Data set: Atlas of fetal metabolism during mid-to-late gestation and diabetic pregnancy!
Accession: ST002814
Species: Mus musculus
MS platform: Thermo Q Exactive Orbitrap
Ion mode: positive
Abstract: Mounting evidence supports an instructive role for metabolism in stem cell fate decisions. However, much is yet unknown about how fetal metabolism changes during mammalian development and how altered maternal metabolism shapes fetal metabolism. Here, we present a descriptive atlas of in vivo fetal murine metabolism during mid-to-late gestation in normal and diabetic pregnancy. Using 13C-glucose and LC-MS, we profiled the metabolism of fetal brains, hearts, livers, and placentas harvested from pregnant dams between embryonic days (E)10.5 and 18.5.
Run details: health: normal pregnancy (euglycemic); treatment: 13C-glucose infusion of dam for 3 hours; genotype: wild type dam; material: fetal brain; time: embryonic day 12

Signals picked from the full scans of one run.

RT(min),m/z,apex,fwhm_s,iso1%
0.35,156.9901,5.1e3,45,-
0.41,299.1591,5.1e3,51,-
0.41,126.0523,5.0e3,58,-
0.41,230.1167,4.4e3,27,-
0.41,122.0061,4.2e3,54,-
0.46,268.1531,5.2e3,31,-
0.52,224.0907,5.4e3,44,-
0.52,211.1434,4.6e3,54,-
0.52,241.1438,3.8e3,44,-
0.58,220.1768,4.6e3,45,-
0.63,164.0912,4.7e3,44,-
0.69,627.1130,4.5e3,65,-
0.69,438.0079,4.5e3,24,-
0.69,280.1531,3.9e3,27,-
0.69,426.1623,3.9e3,65,-
0.69,239.1280,3.8e3,37,-
0.69,174.1484,3.8e3,37,-
0.75,290.0333,5.1e3,44,-
0.75,161.1168,4.6e3,21,-
0.81,233.9809,4.3e3,51,-
0.81,258.2053,4.1e3,37,-
0.86,171.1198,6.9e3,38,-
0.86,150.0909,3.8e3,34,-
0.86,246.1691,3.8e3,37,-
0.92,212.1323,2.1e4,31,-
0.92,147.0760,5.6e3,45,-
0.92,170.0806,4.5e3,38,-
0.92,194.1283,4.4e3,27,-
0.92,184.0963,3.9e3,24,-
0.98,171.0897,6.1e3,24,-
0.98,167.0810,4.4e3,51,-
0.98,205.1176,4.3e3,24,-
1.03,212.1284,6.8e4,61,7
1.03,150.0262,5.3e3,21,-
1.03,198.1483,4.1e3,41,-
1.09,212.1752,6.3e4,44,7
1.09,154.9897,4.1e4,20,-
1.09,196.0161,1.8e4,61,-
1.09,171.1709,9.5e3,48,-
1.09,113.9636,6.9e3,55,-
1.09,234.1702,5.1e3,41,-
1.09,234.1153,4.7e3,20,-
1.09,104.0671,4.3e3,27,-
1.09,478.0266,4.3e3,51,-
1.09,241.1790,3.8e3,24,-
1.09,143.0698,3.8e3,20,-
1.15,173.1279,5.7e3,58,-
1.15,216.1951,4.2e3,31,-
1.20,141.1018,3.9e3,24,-
1.26,212.0494,1.0e4,34,-
1.32,315.1570,2.0e5,47,-
1.32,212.0626,6.4e4,10,-
1.42,786.5252,2.1e5,11,-
1.46,738.5045,2.0e5,17,-
1.46,84.0605,1.9e5,11,-
1.46,89.6178,1.8e5,17,-
1.51,87.5105,1.9e5,17,-
1.55,362.9856,2.0e5,14,-
1.55,373.2935,1.9e5,23,-
1.55,779.5746,1.7e5,23,-
1.60,283.3457,1.8e5,29,-
1.60,149.0228,1.7e5,44,-
1.65,299.1685,2.0e5,15,-
1.65,280.2949,1.9e5,26,-
1.65,483.9796,1.9e5,23,-
1.65,86.0595,1.6e5,44,-
1.70,362.7578,2.0e5,23,-
1.70,568.5802,1.8e5,23,-
1.75,454.2916,2.0e5,12,-
1.75,207.1583,2.0e5,12,-
1.75,256.3082,1.8e5,21,-
1.75,119.0480,1.7e5,15,-
1.75,171.1009,1.6e5,24,-
1.80,215.1272,2.0e5,12,-
1.85,434.1794,1.9e5,20,-
1.85,175.0895,1.3e5,183,-
1.85,213.1480,1.0e5,15,-
1.90,244.2266,2.1e5,15,-
1.90,183.1010,1.8e5,18,-
1.90,188.1640,1.8e5,12,-
1.90,343.2941,1.7e5,15,-
1.94,193.1562,1.1e5,18,-
1.99,202.1432,2.1e5,21,-
1.99,377.3442,2.0e5,44,-
1.99,218.1380,1.6e5,15,-
1.99,194.1170,1.5e5,228,-
1.99,187.1259,1.1e5,155,-
1.99,299.1700,7.5e4,22,-
2.04,172.1156,2.1e5,82,-
2.04,383.3253,1.4e5,56,-
2.10,304.2104,1.7e5,51,-
2.10,353.2650,1.5e5,41,-
2.10,311.3046,1.1e5,44,-
2.10,331.2831,1.0e5,35,-
2.15,192.0683,1.8e5,51,-
2.15,258.1690,9.9e4,63,-
2.15,146.1170,7.0e4,22,-
2.15,164.0664,4.3e4,114,-
2.15,204.0683,4.1e4,13,-
2.21,222.0518,2.1e5,23,-
2.21,168.1225,2.0e5,29,-
2.21,462.2962,9.5e4,23,-
2.21,156.1015,8.7e4,79,-
2.21,134.0808,5.2e4,22,-
2.21,251.1019,5.2e4,45,-
2.21,330.1688,3.9e4,130,-
2.26,590.3581,5.4e4,23,-
2.26,173.1166,4.3e4,38,-
2.26,765.5229,3.8e4,32,-
2.26,520.4089,3.7e4,22,-
2.31,144.0651,1.7e5,57,-
2.31,136.0612,1.1e5,35,-
2.31,579.3669,1.1e5,22,-
2.31,234.1330,9.3e4,85,-
2.31,173.1280,7.0e4,26,-
2.31,283.2605,5.3e4,28,-
2.31,509.1830,4.7e4,41,-
2.31,839.5593,4.1e4,19,-
2.31,190.0494,4.0e4,127,-
2.36,120.0555,1.5e5,16,-
2.36,301.1059,7.0e4,28,-
2.36,146.0718,6.8e4,50,-
2.36,212.0124,6.8e4,45,-
2.36,302.1092,3.5e4,28,-
2.36,84.3960,2.9e4,16,-
2.42,148.0422,2.1e5,47,-
2.42,223.1168,1.3e5,41,-
2.42,303.1125,7.0e4,38,-
2.42,136.0211,5.0e4,95,-
2.42,480.3144,4.0e4,25,-
2.42,770.5614,3.6e4,25,-
2.42,296.0975,3.6e4,19,-
2.42,327.0069,3.5e4,114,-
2.47,240.1427,1.2e5,60,-
2.47,160.0964,1.1e5,137,-
2.47,218.1744,3.3e4,32,-
2.47,340.2944,2.5e4,25,-
2.52,146.9799,1.8e5,28,-
2.52,120.0654,7.5e4,44,-
2.52,130.0860,7.3e4,66,-
2.52,123.0402,6.8e4,19,-
2.52,383.2160,5.3e4,239,-
2.52,207.1235,3.5e4,124,-
2.58,404.3258,1.2e5,22,26
2.58,212.0836,5.2e4,38,-
2.58,102.0551,4.6e4,35,-
2.58,170.0919,4.4e4,38,-
2.58,124.0522,4.1e4,22,-
2.58,245.0988,3.8e4,32,-
2.63,150.0579,4.2e4,32,-
2.63,132.1016,2.6e4,31,-
2.63,206.0842,2.1e4,16,-
2.68,155.0810,5.6e4,48,-
2.68,159.1124,5.0e4,162,-
2.68,420.3172,4.9e4,311,-
2.68,161.0916,4.7e4,38,-
2.68,235.1169,3.2e4,111,-
2.68,210.1331,2.5e4,22,-
2.68,225.1592,2.3e4,28,-
2.68,434.3342,2.1e4,32,-
2.73,146.0266,1.6e5,41,-
2.73,244.2627,1.1e5,63,-
2.73,252.1432,5.7e4,143,-
2.73,147.0760,4.9e4,28,-
2.73,250.0927,4.8e4,25,-
2.73,148.0333,4.7e4,35,-
2.73,123.0913,4.5e4,28,-
2.73,123.0696,4.3e4,28,-
2.73,175.0499,4.2e4,44,-
2.73,123.0505,3.3e4,16,-
2.73,188.0913,3.2e4,76,-
2.73,123.0201,2.9e4,25,-
2.73,176.1277,2.8e4,32,-
2.73,204.0684,2.3e4,25,-
2.73,216.0661,1.8e4,57,-
2.79,124.0391,3.9e4,35,-
2.79,97.0399,2.4e4,13,-
2.79,102.0915,2.3e4,19,-
2.79,305.2139,2.1e4,22,-
2.84,170.0807,3.2e4,54,-
2.89,266.1378,7.7e4,47,-
2.89,138.0546,2.3e4,16,-
2.89,115.0502,1.8e4,16,-
2.89,839.5590,1.7e4,19,-
2.95,286.1023,6.9e4,38,-
2.95,245.1488,6.3e4,118,-
2.95,212.1046,6.0e4,95,-
2.95,140.0338,4.7e4,35,-
2.95,189.1229,3.6e4,60,-
2.95,169.0604,2.3e4,41,-
2.95,788.5404,2.2e4,16,-
2.95,906.5951,2.2e4,16,-
2.95,203.1021,2.1e4,98,-
2.99,220.0791,6.8e4,19,-
2.99,232.1131,4.8e4,44,-
2.99,282.3407,4.6e4,22,-
2.99,304.2988,4.0e4,50,-
2.99,150.0545,3.4e4,28,-
2.99,219.1332,3.2e4,35,-
2.99,317.1483,3.0e4,35,-
